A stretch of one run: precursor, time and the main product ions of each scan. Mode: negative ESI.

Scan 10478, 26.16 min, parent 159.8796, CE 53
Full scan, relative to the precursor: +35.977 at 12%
**major, above 25% of base peak** 54.3549; 121.5580; 127.8833; 159.8806

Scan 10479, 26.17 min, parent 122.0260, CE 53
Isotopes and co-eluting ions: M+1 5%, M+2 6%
**major, above 25% of base peak** 55.7809; 58.5166; 67.3396; 91.9735; 94.0308

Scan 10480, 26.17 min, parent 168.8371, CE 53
**major, above 25% of base peak** 50.5385; 84.0232; 97.6251; 116.5442; 154.6989

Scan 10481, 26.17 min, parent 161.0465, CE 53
**major, above 25% of base peak** 56.4720; 73.0294; 73.3439; 91.0120

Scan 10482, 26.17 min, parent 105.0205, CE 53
**major, above 25% of base peak** 77.4158

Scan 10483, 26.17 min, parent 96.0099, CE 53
**major, above 25% of base peak** 50.0032; 51.9389; 67.0049; 68.0142

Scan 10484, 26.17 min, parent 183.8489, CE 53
**major, above 25% of base peak** 52.6860; 57.9756; 88.0433; 99.5719

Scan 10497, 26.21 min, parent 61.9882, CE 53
**major, above 25% of base peak** 61.9883

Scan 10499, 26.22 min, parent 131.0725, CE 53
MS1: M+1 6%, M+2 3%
**major, above 25% of base peak** 53.5023; 54.3541; 59.7165; 64.2850; 83.8468; 85.0667; 114.3843; 114.3944; 114.7979; 124.2698; 131.0727

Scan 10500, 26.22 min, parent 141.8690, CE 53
**major, above 25% of base peak** 51.2105; 58.9353; 60.0258; 70.1940; 72.7725; 75.4416; 75.9939; 87.5778; 110.6790

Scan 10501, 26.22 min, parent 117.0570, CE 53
**major, above 25% of base peak** 99.9269; 117.0576
**moderate, 5-25%** 51.0690; 52.0029

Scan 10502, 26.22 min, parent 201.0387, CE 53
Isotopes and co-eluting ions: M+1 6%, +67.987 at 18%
**major, above 25% of base peak** 50.9772; 89.0250; 94.0090; 169.9331

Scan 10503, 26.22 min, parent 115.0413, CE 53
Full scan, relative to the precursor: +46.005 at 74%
**major, above 25% of base peak** 53.1867; 55.2305; 60.9638; 61.6862; 64.4677; 70.9600; 71.1882; 88.5160; 98.2183; 105.6382

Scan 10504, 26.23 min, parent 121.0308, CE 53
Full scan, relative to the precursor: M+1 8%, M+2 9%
**major, above 25% of base peak** 58.4247; 94.2598; 96.4315; 105.8007; 121.0306
**moderate, 5-25%** 65.7529; 109.0333

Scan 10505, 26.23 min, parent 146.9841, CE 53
**major, above 25% of base peak** 61.9883

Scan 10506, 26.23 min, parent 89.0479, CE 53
**major, above 25% of base peak** 71.0138; 87.0093

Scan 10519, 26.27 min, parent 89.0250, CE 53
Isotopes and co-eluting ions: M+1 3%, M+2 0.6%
**major, above 25% of base peak** 89.0251
**minor, below 5%** 71.0139; 87.0093

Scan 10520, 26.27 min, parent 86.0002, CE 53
**major, above 25% of base peak** 80.5073; 86.0000
**moderate, 5-25%** 62.5390; 73.0441; 84.4581

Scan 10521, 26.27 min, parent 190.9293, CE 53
**major, above 25% of base peak** 52.1390; 54.4945; 55.5893; 58.9171; 65.6246; 71.6659; 78.3930; 87.9260; 88.5911; 102.9498; 123.4762; 176.4315

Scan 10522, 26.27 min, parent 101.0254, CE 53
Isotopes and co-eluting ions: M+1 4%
**major, above 25% of base peak** 56.5644; 62.3231; 63.3872; 64.7186; 81.7239; 82.7457

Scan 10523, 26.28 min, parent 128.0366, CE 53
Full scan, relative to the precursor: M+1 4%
**major, above 25% of base peak** 51.1939; 51.9157; 53.3892; 58.4715; 64.5800; 66.1052; 82.3759; 97.7405; 128.0366

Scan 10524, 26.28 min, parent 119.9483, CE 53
**major, above 25% of base peak** 61.9882
**moderate, 5-25%** 65.9861; 110.6867; 117.4713

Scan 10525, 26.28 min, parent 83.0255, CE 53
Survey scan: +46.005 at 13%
**major, above 25% of base peak** 51.6428; 52.0479; 56.3440; 83.0255

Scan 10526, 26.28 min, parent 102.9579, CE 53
**major, above 25% of base peak** 53.0553; 57.0346; 59.0138; 73.0298

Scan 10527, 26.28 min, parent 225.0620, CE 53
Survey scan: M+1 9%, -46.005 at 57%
**major, above 25% of base peak** 63.0359; 106.8456; 155.1636; 167.8987

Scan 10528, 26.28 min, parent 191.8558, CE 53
**major, above 25% of base peak** 52.7683; 64.8215; 79.7164; 94.3005; 149.2967; 184.0823; 185.8154

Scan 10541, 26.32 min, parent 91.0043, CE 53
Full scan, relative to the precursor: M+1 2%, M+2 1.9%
**major, above 25% of base peak** 50.9681; 51.3738; 52.0630

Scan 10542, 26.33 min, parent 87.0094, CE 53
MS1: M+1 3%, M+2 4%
**major, above 25% of base peak** 50.0840; 65.7693; 73.8266; 76.7734; 87.0093
**moderate, 5-25%** 50.1414; 60.0890; 74.4033; 82.2089

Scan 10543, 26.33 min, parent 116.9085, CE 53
**major, above 25% of base peak** 51.1988; 99.9269

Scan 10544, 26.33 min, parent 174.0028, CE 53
**major, above 25% of base peak** 61.9884
**moderate, 5-25%** 53.5963; 57.3797

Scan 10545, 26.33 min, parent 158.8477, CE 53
**major, above 25% of base peak** 50.8628; 61.1407; 61.3031; 67.2767; 68.2749; 72.6386; 80.2338; 131.9014; 158.8480

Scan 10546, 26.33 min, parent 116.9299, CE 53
**major, above 25% of base peak** 65.5164; 96.4433; 99.9267; 110.4396; 116.9297
**moderate, 5-25%** 59.4466; 77.3728

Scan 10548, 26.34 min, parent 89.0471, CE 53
**major, above 25% of base peak** 71.0139; 87.0093

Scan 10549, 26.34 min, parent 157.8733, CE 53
**major, above 25% of base peak** 57.9755
**moderate, 5-25%** 51.7914; 52.8851; 75.8429; 77.6790; 91.9735

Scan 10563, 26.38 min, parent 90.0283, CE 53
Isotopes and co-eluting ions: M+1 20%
**major, above 25% of base peak** 90.0285
**moderate, 5-25%** 63.2783; 80.0879
**minor, below 5%** 66.0614

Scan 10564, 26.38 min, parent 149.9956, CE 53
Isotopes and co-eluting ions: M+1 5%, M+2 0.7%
**major, above 25% of base peak** 54.6790; 59.6304; 68.7001; 84.6167; 90.0614; 90.0839; 90.7102; 101.5884; 128.3968; 143.2809

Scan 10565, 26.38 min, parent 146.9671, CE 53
**major, above 25% of base peak** 61.9883; 87.9259; 102.9499
**moderate, 5-25%** 58.9320; 58.9588; 123.9480

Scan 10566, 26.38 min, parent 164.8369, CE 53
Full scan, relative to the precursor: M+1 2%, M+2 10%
**major, above 25% of base peak** 164.8369
**moderate, 5-25%** 69.4360; 75.4986; 79.7659; 100.2710; 107.1541

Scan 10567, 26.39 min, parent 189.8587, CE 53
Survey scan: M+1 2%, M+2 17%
**major, above 25% of base peak** 61.9884; 143.8665; 161.8768
**moderate, 5-25%** 79.9345; 189.8582

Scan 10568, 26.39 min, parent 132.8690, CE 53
**major, above 25% of base peak** 132.8695
**moderate, 5-25%** 50.8036; 51.3123; 60.9220; 116.5379; 119.2292

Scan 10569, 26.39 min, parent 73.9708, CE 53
**major, above 25% of base peak** 64.2423; 67.6429; 68.8773

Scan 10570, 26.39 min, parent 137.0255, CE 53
**major, above 25% of base peak** 93.0353
**moderate, 5-25%** 55.7570; 58.4434; 60.2152; 63.3074; 93.5930; 96.1861; 107.8210

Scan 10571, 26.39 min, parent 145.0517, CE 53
**major, above 25% of base peak** 53.6592; 56.8583; 72.7090; 114.0461

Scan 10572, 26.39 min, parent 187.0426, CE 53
**major, above 25% of base peak** 63.3198; 65.6912; 81.2132; 115.0219; 115.5241; 165.7236

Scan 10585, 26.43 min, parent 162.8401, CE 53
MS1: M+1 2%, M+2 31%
**major, above 25% of base peak** 162.8401
**minor, below 5%** 50.3418

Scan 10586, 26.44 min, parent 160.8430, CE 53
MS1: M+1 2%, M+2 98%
**major, above 25% of base peak** 160.8433
**minor, below 5%** 57.3967; 62.2734; 80.9093; 84.6469; 95.2228; 140.7540

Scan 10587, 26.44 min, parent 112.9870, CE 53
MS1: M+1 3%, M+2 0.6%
**major, above 25% of base peak** 68.9957; 92.9541
**moderate, 5-25%** 65.0271; 67.9077

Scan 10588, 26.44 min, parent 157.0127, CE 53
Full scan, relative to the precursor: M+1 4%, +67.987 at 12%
**major, above 25% of base peak** 89.0252
**moderate, 5-25%** 63.0421; 76.8962; 106.0884

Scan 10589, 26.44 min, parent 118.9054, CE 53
**major, above 25% of base peak** 54.5661; 56.3867; 63.0839; 68.1435; 72.6842; 103.3345

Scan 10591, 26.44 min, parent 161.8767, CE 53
**major, above 25% of base peak** 55.0670; 82.1101; 95.0766; 114.8856; 139.8892; 143.8662; 161.8766

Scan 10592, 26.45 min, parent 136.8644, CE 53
**major, above 25% of base peak** 54.1326; 69.4475; 71.2933; 79.2076; 87.7962; 88.4615; 93.0355; 104.6005; 120.2223; 136.8640
**moderate, 5-25%** 53.0979

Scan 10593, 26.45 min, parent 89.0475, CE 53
**major, above 25% of base peak** 71.0140; 87.0098
**moderate, 5-25%** 72.9933

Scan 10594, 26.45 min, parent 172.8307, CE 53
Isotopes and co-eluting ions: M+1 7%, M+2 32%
**major, above 25% of base peak** 57.4825; 61.8654; 63.4171; 73.0115; 96.6428; 154.9489

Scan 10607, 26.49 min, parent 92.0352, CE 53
**major, above 25% of base peak** 92.0354
**moderate, 5-25%** 50.5418

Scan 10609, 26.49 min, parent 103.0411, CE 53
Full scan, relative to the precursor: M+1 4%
**major, above 25% of base peak** 57.0343; 59.0137; 73.0295; 93.0242; 103.0414

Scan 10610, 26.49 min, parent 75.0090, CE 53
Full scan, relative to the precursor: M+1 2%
**major, above 25% of base peak** 75.0090
**moderate, 5-25%** 66.8274; 68.8260

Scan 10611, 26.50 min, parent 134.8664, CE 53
**major, above 25% of base peak** 134.8671
**moderate, 5-25%** 60.0024; 63.2765; 90.6624

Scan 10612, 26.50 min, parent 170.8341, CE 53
**major, above 25% of base peak** 55.1521; 56.1696; 65.5980; 78.5292; 83.0931; 87.4407; 103.8305; 108.2369; 117.3410; 119.7126; 121.5574

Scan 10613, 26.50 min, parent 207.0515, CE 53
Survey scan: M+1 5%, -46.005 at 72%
**major, above 25% of base peak** 60.9095; 69.4015; 80.6033; 126.4624; 148.0944

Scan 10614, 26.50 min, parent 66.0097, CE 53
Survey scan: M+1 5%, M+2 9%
**major, above 25% of base peak** 66.0097
**moderate, 5-25%** 51.5365; 54.1458

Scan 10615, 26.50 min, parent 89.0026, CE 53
**major, above 25% of base peak** 71.0140; 87.0094

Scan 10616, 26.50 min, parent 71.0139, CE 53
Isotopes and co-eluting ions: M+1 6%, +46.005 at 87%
**major, above 25% of base peak** 68.0475; 71.0138

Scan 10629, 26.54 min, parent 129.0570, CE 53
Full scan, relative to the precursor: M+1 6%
**major, above 25% of base peak** 52.5412; 59.3840; 68.7942; 79.1380; 84.9437; 85.4638; 91.4561; 125.6500

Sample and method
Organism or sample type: Rattus norvegicus
Instrument: Thermo Q Exactive Orbitrap
Preparation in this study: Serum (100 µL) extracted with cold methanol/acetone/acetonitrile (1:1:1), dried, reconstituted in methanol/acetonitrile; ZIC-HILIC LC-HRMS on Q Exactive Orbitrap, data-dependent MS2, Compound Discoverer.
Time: 3 weeks treatment
Material: serum
Treatment: vehicle (saline)
Health: control (group housed)
Run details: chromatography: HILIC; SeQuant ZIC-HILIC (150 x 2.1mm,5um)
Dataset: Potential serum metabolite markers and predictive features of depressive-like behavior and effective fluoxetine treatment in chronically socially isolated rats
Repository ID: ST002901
